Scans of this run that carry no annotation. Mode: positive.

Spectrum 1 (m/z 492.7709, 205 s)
MZ,RA
110.0652,0.472
132.1002,1.000
181.1025,0.491
251.1613,0.583
263.1402,0.491
266.1476,0.556
310.1309,0.454
316.7013,0.463
351.6976,0.482
412.1120,0.639
413.1711,0.583
414.2599,0.445
437.2502,0.528
444.9006,0.500
449.8885,0.593
453.2546,0.565
460.4557,0.667
483.2779,0.556
487.6587,0.685
489.5282,0.657
490.2726,0.445
492.7760,0.500

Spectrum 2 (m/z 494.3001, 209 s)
MZ,RA
88.0022,0.640
110.0930,0.600
133.0808,0.587
151.0920,0.613
155.0982,0.747
201.1630,0.600
221.1367,0.627
243.1504,0.907
258.7711,0.653
265.1581,1.000
267.1580,0.600
289.0266,0.587
297.2033,0.627
305.1567,0.680
310.1866,0.587
386.1418,0.600
423.7055,0.733
453.2160,0.600
459.2518,0.667
472.2516,0.840
472.8182,0.787
473.9129,0.920
474.2439,0.720
485.9064,0.707
487.2584,0.693
488.9379,0.920
491.8773,0.600
492.5748,0.600

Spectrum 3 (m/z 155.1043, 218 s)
MZ,RA
95.0784,0.380
96.0882,0.331
99.0753,0.331
109.0998,0.669
110.1019,1.000
112.0879,0.331
115.0314,0.331
119.0853,0.310
127.1073,0.268
137.0963,0.641
139.0008,0.289
153.0529,0.303
155.1055,0.570

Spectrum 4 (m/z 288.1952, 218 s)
MZ,RA
122.0662,0.077
145.0577,0.073
158.8632,0.093
159.0764,0.075
171.0754,0.190
171.1449,0.100
172.0800,0.093
182.0812,0.115
183.7904,0.104
199.1051,0.082
201.1066,0.084
211.1053,0.075
213.1298,0.088
215.1390,0.078
230.7681,0.097
231.1310,0.077
239.0764,0.080
242.1476,0.093
253.1424,0.146
268.1967,0.080
270.1491,0.100
270.1830,0.162
271.1582,0.093
271.1944,0.097
271.2230,0.075
286.1312,0.077
286.2638,0.082
288.1937,1.000

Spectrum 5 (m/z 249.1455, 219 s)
MZ,RA
119.0790,0.786
128.1695,0.929
148.0862,0.179
149.0880,0.840
159.0915,0.875
165.1216,0.732
172.1087,0.572
179.9446,0.840
187.9904,0.929
201.0982,1.000
204.0637,0.607
207.0768,0.893
209.0776,0.607
211.0938,0.572
229.0752,0.786
232.0789,0.643
233.1534,0.661
236.0429,0.393
247.0591,0.750

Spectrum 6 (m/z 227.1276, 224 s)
MZ,RA
95.0841,0.242
108.0479,0.287
110.0993,0.204
113.9113,0.280
116.0560,0.268
121.1116,0.217
123.0797,0.287
129.1062,0.306
130.0939,0.287
135.1187,0.268
146.8512,0.146
151.1043,0.248
153.1415,0.172
163.1064,0.503
170.0419,0.331
179.0567,0.306
181.1138,0.669
185.9848,0.242
195.1182,0.242
196.0700,0.395
198.1403,0.382
209.1162,1.000
209.1552,0.146
210.1263,0.325
211.1241,0.191
225.0569,0.287
225.1405,0.248
227.1264,0.510

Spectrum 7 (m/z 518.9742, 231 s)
MZ,RA
103.0494,0.324
133.0843,0.626
166.0936,0.329
167.0811,0.307
168.1119,0.313
175.0936,0.341
177.1101,0.480
199.1220,0.648
210.1350,0.335
221.1357,1.000
222.1408,0.324
239.1456,0.313
243.1497,0.536
257.8118,0.324
265.1596,0.855
276.1503,0.547
277.8174,0.318
303.0989,0.469
325.2684,0.313
331.1992,0.329
332.2140,0.341
353.2227,0.397
395.9049,0.346
481.9666,0.335
500.3390,0.313
510.6024,0.335
514.2963,0.335
518.9730,0.872

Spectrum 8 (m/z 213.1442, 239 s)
MZ,RA
105.0651,0.112
119.0833,0.251
123.0774,0.053
128.0658,0.273
135.1150,0.262
142.0984,0.241
145.1056,0.160
153.0848,0.102
179.0380,0.273
195.1292,0.225
196.0811,0.273
198.1178,0.278
211.1544,0.187
211.1804,0.305
213.1442,1.000

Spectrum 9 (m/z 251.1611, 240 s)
MZ,RA
87.1083,0.056
104.0435,0.120
109.0929,0.114
119.0876,0.170
128.9433,0.108
133.0981,0.111
151.8708,0.130
164.0389,0.059
183.0597,0.114
191.0937,0.179
206.2269,0.105
217.1269,0.127
229.1081,0.148
232.0938,0.086
249.1432,0.198
251.1599,1.000

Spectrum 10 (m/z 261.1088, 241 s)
MZ,RA
109.0618,0.109
150.1346,0.070
156.0712,0.161
161.9809,0.128
165.8921,0.100
171.0164,0.091
183.0437,0.198
193.0498,0.024
205.1595,0.100
216.0931,0.167
217.0742,0.161
219.0254,0.079
230.1093,0.143
243.0837,0.152
261.1098,1.000

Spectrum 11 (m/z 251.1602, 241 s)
MZ,RA
103.0917,0.195
157.0921,0.053
157.8163,0.200
170.1275,0.168
176.1605,0.179
181.0888,0.268
186.1096,0.211
197.0827,0.295
202.7665,0.268
222.1228,0.247
223.0907,0.147
231.1792,0.153
233.0681,0.189
233.1562,0.226
235.1264,0.221
249.1402,0.242
251.1599,1.000

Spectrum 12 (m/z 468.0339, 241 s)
MZ,RA
133.0844,1.000
135.8791,0.457
138.9279,0.403
146.0897,0.442
153.0454,0.434
167.0681,0.364
175.1108,0.326
177.1127,0.388
183.1325,0.395
191.1054,0.372
199.1218,0.403
202.1350,0.473
221.1451,0.481
243.0341,0.426
243.1458,0.403
251.1198,0.341
265.1353,0.442
353.2700,0.434
369.2458,0.357
379.1620,0.395
395.1525,0.519
413.0896,0.380
425.1197,0.349
429.4100,0.341
447.7503,0.341
451.2196,0.434
465.2639,0.667
466.2756,0.380

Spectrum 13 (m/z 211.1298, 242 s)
MZ,RA
121.0656,0.333
131.9390,0.349
133.1015,0.279
165.1164,0.403
167.0553,0.364
170.0627,0.310
179.0620,0.333
194.1353,0.380
195.0653,0.357
209.0804,0.202
211.1285,1.000

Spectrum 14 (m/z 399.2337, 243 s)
MZ,RA
109.0618,0.335
176.1500,0.232
214.1347,0.219
219.1787,0.226
237.1969,0.268
237.2275,0.226
245.1484,0.323
271.1607,0.274
279.2753,0.232
281.0573,0.335
290.1102,0.256
291.1517,0.281
315.2365,0.244
335.2166,0.250
337.1797,0.226
363.2505,0.250
367.2144,0.274
368.3058,0.232
375.6557,0.293
383.1328,0.219
383.2379,0.268
384.2632,0.232
385.2742,0.226
389.1509,0.305
397.0934,0.238
397.2228,0.226
397.2337,0.354
399.2328,1.000

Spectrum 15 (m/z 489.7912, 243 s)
MZ,RA
146.0949,1.000
153.1267,0.409
155.0734,0.339
168.1064,0.449
177.1127,0.520
180.0033,0.496
189.1299,0.339
191.0615,0.425
199.1222,0.504
235.7922,0.480
239.1071,0.362
243.1552,0.370
245.1858,0.386
274.1015,0.378
279.8476,0.606
294.8476,0.417
320.0779,0.465
328.1494,0.441
353.2065,0.331
405.1911,0.331
413.1585,0.339
438.2386,0.409
451.3216,0.433
466.5303,0.394
469.1732,0.362
473.2456,0.551
477.3031,0.480
487.2320,0.527

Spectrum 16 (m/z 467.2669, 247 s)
MZ,RA
123.0421,0.590
124.0508,0.539
191.1055,0.577
199.0910,0.616
203.1181,0.667
219.1434,0.564
239.1379,0.564
252.1965,0.500
261.1073,0.564
263.8506,0.603
276.1613,0.795
309.0979,0.769
309.1781,0.513
315.1836,0.526
324.1746,0.616
352.1378,0.487
399.3810,0.539
400.8060,0.705
409.1718,0.487
422.1422,0.628
431.2638,0.526
447.2118,0.539
452.1449,0.526
461.8570,0.847
465.1989,0.667
465.2458,0.577
465.2605,0.475
465.2724,1.000

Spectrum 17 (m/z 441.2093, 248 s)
MZ,RA
131.0419,0.112
135.1124,0.112
153.0652,0.106
175.9732,0.092
209.1207,0.073
217.9938,0.115
224.0044,0.089
251.1744,0.115
264.1708,0.101
292.0660,0.087
299.1656,0.110
325.1212,0.103
325.2002,0.103
326.1483,0.106
339.0717,0.073
340.1315,0.083
362.9256,0.069
366.2365,0.103
370.2142,0.101
379.2360,0.067
405.1885,0.069
416.1655,0.103
425.3006,0.080
426.2409,0.085
438.2930,0.115
439.1952,0.117
439.2328,0.174
441.2092,1.000

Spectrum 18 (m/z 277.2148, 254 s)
MZ,RA
95.0822,0.706
109.0910,0.676
188.0968,0.647
191.9869,0.397
193.0859,0.397
196.0951,0.265
202.1267,0.882
203.1380,0.574
217.0890,0.588
221.1926,0.485
222.1170,0.162
257.0965,0.809
259.0786,0.368
259.2132,0.221
263.1626,1.000
268.1315,0.427
275.0947,0.603
275.1536,0.500

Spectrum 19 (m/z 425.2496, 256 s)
MZ,RA
118.0691,0.082
132.1105,0.079
135.0730,0.075
136.0764,0.082
143.1036,0.090
152.1040,0.094
189.0888,0.086
192.0806,0.082
194.0410,0.084
232.0303,0.100
233.1563,0.096
263.1689,0.075
286.1546,0.113
292.1270,0.134
293.0938,0.111
295.7162,0.077
313.2010,0.092
343.2028,0.075
356.2349,0.084
358.1379,0.075
380.0966,0.094
404.8558,0.098
406.2665,0.086
408.1258,0.088
422.2198,0.075
423.2358,0.414
423.3368,0.109
425.2496,1.000

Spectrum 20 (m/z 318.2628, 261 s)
MZ,RA
158.8934,0.125
159.0891,0.091
160.1350,0.122
164.0443,0.132
166.9912,0.108
169.1894,0.084
179.1954,0.172
181.9739,0.084
188.1215,0.074
199.1675,0.406
200.1696,0.186
205.1313,0.149
227.9773,0.112
236.0950,0.182
237.1327,0.196
247.0592,0.152
249.1154,0.176
250.8522,0.112
259.1236,0.125
273.0551,0.122
279.1891,0.122
283.2437,0.034
287.0949,0.182
290.0461,0.057
291.1622,0.189
312.1527,0.118
316.2188,0.118
318.2607,1.000

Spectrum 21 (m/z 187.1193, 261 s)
MZ,RA
97.0975,0.248
113.0888,0.227
141.1229,0.291
145.9291,0.333
161.9710,0.376
165.9436,0.376
169.1609,0.319
187.1173,1.000

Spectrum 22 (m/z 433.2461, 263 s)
MZ,RA
98.1040,0.188
105.0652,0.131
106.0138,0.141
121.0634,0.148
125.0915,0.138
155.0288,0.151
165.0909,0.138
199.0939,0.151
210.0657,0.154
213.1080,0.131
227.1285,0.265
236.0949,0.228
241.1424,0.138
245.1346,1.000
246.1429,0.154
261.0394,0.141
265.1507,0.181
273.1404,0.154
273.7492,0.144
324.1639,0.221
377.1964,0.144
395.2755,0.174
415.2386,0.272
417.2257,0.148
430.7640,0.181
431.1929,0.138
431.2887,0.151
433.2485,0.547

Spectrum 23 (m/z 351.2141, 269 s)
MZ,RA
121.0372,0.086
133.1005,0.094
154.9991,0.109
159.1041,0.086
167.1068,0.096
183.0923,0.090
187.0938,0.082
215.0852,0.080
221.1512,0.084
229.0361,0.082
241.1981,0.115
251.0665,0.082
253.1297,0.092
253.1994,0.105
269.2080,0.132
279.1058,0.082
287.1824,0.099
289.2196,0.084
299.2068,0.130
303.8962,0.124
311.7238,0.120
322.8181,0.088
330.3522,0.084
330.6670,0.082
345.1634,0.105
348.6809,0.082
349.1967,0.375
351.2134,1.000

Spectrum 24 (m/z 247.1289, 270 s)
MZ,RA
95.9653,0.529
185.1499,0.328
189.0916,0.386
194.0633,0.227
205.0089,0.462
205.1231,0.353
216.1401,0.386
224.1176,0.353
228.0914,0.328
229.1418,0.336
245.0907,0.328
245.1360,0.454
247.1276,1.000

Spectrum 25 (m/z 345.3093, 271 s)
MZ,RA
142.0251,0.123
151.0726,0.196
153.0186,0.177
165.0169,0.127
198.1069,0.138
211.1257,0.203
225.1527,0.196
240.2368,0.203
240.2658,0.225
253.1426,0.123
253.1837,0.156
262.8981,0.123
263.0724,0.167
267.0909,0.152
286.0977,0.141
287.1966,0.264
289.1487,0.192
294.2344,0.163
295.2195,0.127
306.0198,0.145
310.2185,0.134
327.2291,0.177
328.2832,0.283
329.1960,0.149
336.1577,0.134
337.7028,0.141
343.2143,0.127
345.3108,1.000

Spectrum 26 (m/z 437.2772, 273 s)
MZ,RA
94.0603,0.183
115.9488,0.329
125.0970,0.174
177.1504,0.164
193.0831,0.197
197.2058,0.197
215.1785,0.169
219.0992,0.221
232.7675,0.178
246.1184,0.183
261.1519,0.207
262.2207,0.193
271.9412,0.169
289.1146,0.225
295.1860,0.174
319.2275,0.178
321.7177,0.235
375.2586,0.174
375.3473,0.193
396.1423,0.193
419.9127,0.174
428.1740,0.174
434.1490,0.183
434.1905,0.174
434.2613,0.221
435.2395,0.437
435.2710,1.000
437.2830,0.169

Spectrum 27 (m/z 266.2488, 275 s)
MZ,RA
190.0754,0.054
204.0866,0.306
214.8460,0.054
218.9845,0.109
226.2080,0.252
231.1432,0.299
231.1795,0.170
234.2152,0.109
236.2326,0.326
247.1186,0.292
264.1548,0.211
264.2227,0.252
266.2477,1.000

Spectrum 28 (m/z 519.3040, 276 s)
MZ,RA
97.0229,0.632
99.9995,0.471
139.8844,0.586
145.0146,0.448
163.0721,0.460
179.0302,0.483
179.0995,0.563
183.0816,0.598
249.0871,0.483
254.1758,0.517
259.8834,0.621
285.8587,0.690
295.2034,0.460
337.0741,0.506
410.6508,0.644
438.2432,0.483
450.2599,0.506
456.2038,0.460
467.3133,0.483
489.5854,0.540
489.7263,0.517
494.2772,0.494
501.2432,0.506
503.3037,0.563
507.8543,0.816
508.0113,0.540
517.2684,1.000
517.3881,0.460

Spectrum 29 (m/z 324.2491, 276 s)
MZ,RA
110.9698,0.313
125.0904,0.373
153.1342,0.271
169.0470,0.305
169.1376,0.331
171.0973,0.347
173.0630,0.373
184.0387,0.331
199.1445,0.322
199.9626,0.441
201.9910,0.373
224.1653,0.424
227.0288,0.288
244.9897,0.313
263.1239,0.373
265.1291,0.331
265.2523,0.390
266.2515,0.313
267.1809,0.271
279.1990,0.313
281.1703,0.365
287.1960,0.407
288.1681,0.441
289.1858,0.398
293.1758,0.313
322.1606,0.331
322.2142,0.254
324.2502,1.000

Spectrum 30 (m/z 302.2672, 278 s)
MZ,RA
118.0844,0.174
123.0621,0.204
130.0191,0.221
130.0554,0.208
137.0556,0.179
137.1261,0.200
143.1014,0.192
156.0763,0.196
187.0830,0.204
195.1016,0.196
198.0872,0.234
201.1857,0.196
215.0794,0.208
236.2379,0.179
237.2430,0.192
241.1301,0.247
243.1398,0.179
245.9593,0.179
246.1435,0.217
249.2379,0.196
256.1370,0.213
260.2524,0.196
261.0620,0.268
266.2466,1.000
267.2507,0.604
282.1429,0.221
284.2551,0.192
300.1474,0.174

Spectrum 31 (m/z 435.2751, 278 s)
MZ,RA
97.0229,0.127
104.0498,0.169
125.9867,0.150
133.1006,0.118
151.1411,0.146
167.1017,0.159
183.0331,0.134
199.0013,0.134
229.1326,0.118
260.0630,0.159
263.1530,0.175
308.2098,0.127
317.1263,0.111
319.3593,0.121
332.1452,0.156
345.1968,0.137
351.1901,0.140
375.2049,0.137
377.1270,0.159
379.1663,0.162
385.0875,0.124
397.2008,0.131
406.8487,0.188
418.2564,0.131
431.8842,0.124
433.2169,0.127
433.2542,0.242
435.2696,1.000

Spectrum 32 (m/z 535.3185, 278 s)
MZ,RA
131.0696,0.222
188.1270,0.230
221.1188,0.230
221.1492,0.239
232.9681,0.196
234.1147,0.217
239.9635,0.204
260.9652,0.196
307.1905,0.230
324.1497,0.196
337.1690,0.200
342.2047,0.283
349.2089,0.209
375.8334,0.235
377.1927,0.204
379.2245,0.222
384.7317,0.235
401.6832,0.200
417.7708,0.226
423.2144,0.261
462.3021,0.248
475.1017,0.191
498.5379,0.191
515.2943,0.274
521.3245,0.191
523.1617,0.313
533.3000,0.630
535.3250,1.000

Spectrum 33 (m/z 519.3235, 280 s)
MZ,RA
177.1067,0.677
177.2189,0.479
185.1257,0.531
213.1372,0.583
219.1052,0.583
227.1608,0.469
249.1500,0.552
307.2254,0.511
308.0282,0.438
329.1310,0.417
336.6942,0.594
355.0456,0.469
366.2734,0.458
382.2533,0.417
395.4815,0.458
401.2686,0.458
403.2402,0.417
419.2772,0.427
421.2277,0.417
480.2863,0.448
481.3205,0.531
486.2578,0.448
504.3445,0.802
506.3200,0.855
517.2651,0.781
517.3087,1.000
517.3519,0.500
519.3298,0.969

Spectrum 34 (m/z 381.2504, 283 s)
MZ,RA
115.0484,0.230
149.1172,0.223
165.1625,0.257
176.1104,0.223
195.1154,0.223
206.0528,0.344
210.1147,0.257
239.9633,0.230
253.1202,0.243
268.9925,0.324
283.1464,0.263
291.1620,0.311
294.6939,0.230
305.1742,0.311
316.1134,0.257
323.2437,0.223
324.1782,0.263
327.2633,0.284
343.1181,0.250
343.2250,0.297
351.1601,0.304
353.1430,0.230
353.2066,0.344
363.2516,0.230
372.7033,0.331
379.1739,0.223
379.2044,0.372
381.2461,1.000

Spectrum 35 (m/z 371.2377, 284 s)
MZ,RA
91.0602,0.287
123.1172,0.367
167.1068,0.233
201.1462,0.220
208.1492,0.233
217.1594,0.213
218.9461,0.180
221.1631,0.393
230.0763,0.240
234.8337,0.213
235.0961,0.373
258.1474,0.287
277.1776,0.287
278.2487,0.267
297.0799,0.347
315.6608,0.387
317.1652,0.240
317.2715,0.360
331.1159,0.353
337.1949,0.213
352.2574,0.280
354.1835,0.260
361.2443,0.220
364.1740,0.253
369.0320,0.187
369.3073,0.173
369.3608,0.300
371.2424,1.000

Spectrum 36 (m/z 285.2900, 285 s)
MZ,RA
96.8955,0.107
107.0903,0.116
111.0767,0.091
114.1536,0.087
123.0775,0.098
123.9688,0.102
173.0839,0.120
186.8544,0.080
187.1102,0.127
188.1274,0.073
189.1300,0.093
195.1766,0.109
212.1331,0.084
225.1466,0.096
226.1510,0.071
227.0167,0.078
240.2315,1.000
241.1425,0.073
241.2355,0.222
243.0808,0.078
249.8634,0.071
256.1879,0.089
265.2101,0.084
268.1479,0.073
270.2375,0.078
283.1164,0.087
283.1498,0.076
285.2869,0.973

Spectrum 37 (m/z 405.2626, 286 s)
MZ,RA
141.9823,0.662
151.0554,0.608
161.1287,0.554
179.0621,0.568
207.0968,0.662
215.1319,0.662
257.0391,0.527
262.1982,0.541
290.1544,0.527
294.0829,0.473
307.1699,0.622
311.0601,0.581
319.0961,0.595
321.2290,0.595
339.1230,0.595
347.2184,0.473
358.1646,0.473
360.6696,0.798
367.2985,0.527
377.2235,0.419
385.2393,0.487
387.2388,0.487
389.3671,0.473
397.6967,0.473
402.2975,0.513
403.1736,0.622
403.2112,0.662
403.2463,1.000

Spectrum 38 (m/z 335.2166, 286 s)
MZ,RA
123.0444,0.081
162.1331,0.124
173.1284,0.091
177.0890,0.048
208.9654,0.078
213.1371,0.102
218.1547,0.107
250.1246,0.057
261.1617,0.078
263.1239,0.131
266.8102,0.159
273.1010,0.089
275.0381,0.102
291.1689,0.083
293.2473,0.070
294.1477,0.076
298.0858,0.094
299.1656,0.052
300.7752,0.081
315.2226,0.089
316.1525,0.065
316.1808,0.072
317.2999,0.150
319.2206,0.098
333.0670,0.083
333.1603,0.094
333.2038,0.255
335.2171,1.000

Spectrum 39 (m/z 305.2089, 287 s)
MZ,RA
105.0448,0.171
107.0697,0.153
137.0601,0.241
157.0848,0.231
215.1232,0.181
217.0949,0.250
219.0021,0.176
225.1615,0.204
234.0172,0.199
234.1085,0.264
245.0751,0.495
246.0748,0.250
247.0873,0.111
264.0738,0.042
270.1884,0.194
280.1674,0.130
285.1828,0.287
286.2019,0.116
289.2162,0.157
293.3530,0.190
303.1544,0.162
303.1943,0.148
303.2237,0.181
305.2086,1.000

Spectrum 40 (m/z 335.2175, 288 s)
MZ,RA
114.0857,0.191
121.0964,0.131
129.9829,0.157
135.0779,0.114
142.1200,0.178
159.1093,0.216
162.1409,0.123
167.0710,0.203
183.2245,0.106
202.9937,0.161
203.1723,0.153
209.1095,0.178
211.0854,0.153
219.1348,0.153
220.9976,0.165
241.0593,0.267
253.0699,0.153
258.1157,0.246
261.0558,0.148
261.1491,0.153
272.2534,0.106
283.1535,0.123
284.1288,0.136
316.2908,0.140
333.1756,0.119
333.2077,0.356
333.3615,0.127
335.2212,1.000

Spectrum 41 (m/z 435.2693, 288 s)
MZ,RA
121.1008,0.339
145.0986,0.232
155.1059,0.226
171.1035,0.268
175.0454,0.232
180.0757,0.232
185.9851,0.315
207.0999,0.232
214.0914,0.238
229.9559,0.268
233.0595,0.214
235.0811,0.310
237.2647,0.238
251.1803,0.256
270.1462,0.298
279.0629,0.226
335.1917,0.238
335.2645,0.298
355.2559,0.214
373.2034,0.274
391.1444,0.238
391.2546,0.220
408.1868,0.232
417.2547,0.280
423.4973,0.244
433.2186,0.393
433.2527,0.577
435.2714,1.000

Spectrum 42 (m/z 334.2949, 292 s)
MZ,RA
100.1369,0.099
102.0558,0.113
120.0583,0.108
136.9391,0.105
138.0405,0.105
139.0172,0.140
146.9984,0.140
165.1651,0.118
167.0708,0.108
192.0642,0.105
198.1768,0.137
215.8271,0.118
242.2438,0.099
251.2336,0.116
257.0359,0.118
265.1258,0.132
269.0774,0.102
279.1324,0.134
280.2507,0.108
281.2548,0.110
284.1654,0.132
298.2704,0.191
298.3195,0.118
315.1777,0.169
316.2836,0.941
317.2884,0.393
318.1974,0.105
334.2957,1.000

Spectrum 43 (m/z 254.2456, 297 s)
MZ,RA
135.1171,0.325
139.9857,0.110
149.0905,0.273
191.0341,0.253
194.0135,0.234
194.9932,0.214
196.1064,0.266
200.1089,0.143
213.0907,0.331
221.1099,0.383
224.1594,0.357
224.2309,0.201
225.2392,0.305
228.9699,0.338
235.1267,0.234
236.1042,0.084
236.2326,0.273
237.1082,0.208
239.1380,0.175
243.1213,0.286
252.1746,0.195
254.2442,1.000

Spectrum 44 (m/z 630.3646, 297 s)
MZ,RA
133.0799,0.488
155.0041,0.659
166.0871,0.695
167.1352,0.525
171.1349,1.000
172.1427,0.720
184.0711,0.598
207.0969,0.659
209.1036,0.610
213.1052,0.610
239.9912,0.598
292.1613,0.598
294.9367,0.500
335.2228,0.634
337.1873,0.513
373.1532,0.488
388.8647,0.573
413.2398,0.634
415.2325,0.561
473.2774,0.537
555.3259,0.537
596.3049,0.500
601.7995,0.513
610.8008,0.488
611.3470,0.549
615.3339,0.927
627.3237,0.744
627.8696,0.537

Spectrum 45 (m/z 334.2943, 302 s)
MZ,RA
111.0767,0.373
125.0859,0.289
139.9809,0.387
141.1299,0.296
152.0280,0.197
185.1202,0.380
205.0885,0.296
218.0225,0.232
229.1627,0.190
234.1573,0.197
257.0678,0.268
265.0805,0.310
268.1088,0.451
271.2690,0.289
276.1284,0.359
278.1426,0.204
280.2674,0.366
297.1383,0.218
298.2714,0.176
301.1032,0.225
310.1588,0.331
316.2848,0.331
317.2936,0.352
318.2081,0.296
332.1571,0.394
332.2826,0.268
332.3146,0.662
334.2915,1.000

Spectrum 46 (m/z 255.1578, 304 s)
MZ,RA
107.0450,0.444
114.0070,0.533
123.0422,0.378
123.0775,0.456
130.9990,0.355
148.0402,0.344
164.9197,0.344
166.1282,0.311
167.9105,0.533
192.1332,0.645
194.1272,0.367
203.1183,0.544
209.1104,0.511
213.0094,0.411
213.0791,0.400
214.1145,0.344
214.2543,0.478
228.1336,0.511
229.9979,0.656
235.1694,1.000
237.1112,0.444

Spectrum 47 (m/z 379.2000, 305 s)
MZ,RA
102.9868,0.184
145.0986,0.134
171.1346,0.278
172.1375,0.144
173.1416,0.155
177.1262,0.191
193.0557,0.148
193.1110,0.137
203.9957,0.152
213.1896,0.144
218.1137,0.141
232.1306,0.162
233.1566,0.137
233.9290,0.141
237.1083,0.137
241.1302,0.148
250.0901,0.155
250.1782,0.173
270.0055,0.170
282.1530,0.159
319.1354,0.159
319.2101,0.170
333.1689,0.184
358.1497,0.166
359.3106,0.134
376.7005,0.166
377.1945,0.155
379.2003,1.000

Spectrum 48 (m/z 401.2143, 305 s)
MZ,RA
125.0570,0.080
135.0015,0.093
165.0476,0.095
171.1328,0.095
172.0618,0.109
217.0423,0.105
221.1129,0.089
238.0899,0.125
243.1213,0.082
283.1500,0.121
323.0830,0.084
334.1903,0.089
355.1694,0.095
355.2407,0.093
365.6682,0.107
372.6537,0.109
373.1110,0.097
375.1978,0.086
381.1880,0.082
381.2463,0.082
382.2300,0.086
382.6893,0.082
385.2261,0.103
398.2057,0.086
398.7016,0.113
398.7334,0.202
399.3177,0.103
401.2167,1.000

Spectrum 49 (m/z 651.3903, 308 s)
MZ,RA
155.0982,0.286
175.1163,0.279
183.0277,0.326
189.0999,0.442
206.9422,0.333
209.1179,0.333
227.8751,0.306
254.2550,0.313
317.1829,0.286
320.2917,0.313
337.2727,0.292
350.9626,0.347
362.8460,0.292
381.3121,0.422
387.1907,0.299
389.2689,0.313
396.2534,0.347
416.3726,0.367
442.2473,0.381
447.2456,0.306
463.2743,0.286
497.2323,0.381
500.9623,0.326
505.5381,0.320
555.6212,0.340
590.3382,0.286
649.3448,0.381
651.3900,1.000

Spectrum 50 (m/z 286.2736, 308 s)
MZ,RA
109.9741,0.148
115.0527,0.290
117.8423,0.245
125.0725,0.303
128.8621,0.387
159.0639,0.348
197.0633,0.045
230.2484,0.284
238.9164,0.077
243.0126,0.239
245.2887,0.355
250.0931,0.348
268.2621,1.000
268.8848,0.110
269.0774,0.045
269.1035,0.077
269.2628,0.587
283.7261,0.239
283.9641,0.310
284.1486,0.284
286.2705,0.890

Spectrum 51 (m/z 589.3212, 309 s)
MZ,RA
112.0836,0.195
119.0812,0.187
137.1651,0.187
139.0806,0.183
157.0861,0.228
161.0908,0.220
171.1441,0.228
189.1163,0.237
227.1286,0.535
323.7843,0.195
329.1851,0.208
333.1578,0.187
341.2041,0.187
347.1888,0.199
383.2095,0.623
401.2217,1.000
402.2275,0.336
415.2305,0.257
439.2202,0.203
447.2162,0.208
526.9418,0.195
539.6206,0.191
553.2986,0.552
554.3057,0.291
571.3090,0.282
572.3184,0.286
572.3554,0.212
587.3140,0.382

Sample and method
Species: Homo sapiens
Acquired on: maXis
Clinical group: healthy
Extract: ethanol-water (1:1)
Method: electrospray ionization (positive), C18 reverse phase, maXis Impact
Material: skin swab
Project: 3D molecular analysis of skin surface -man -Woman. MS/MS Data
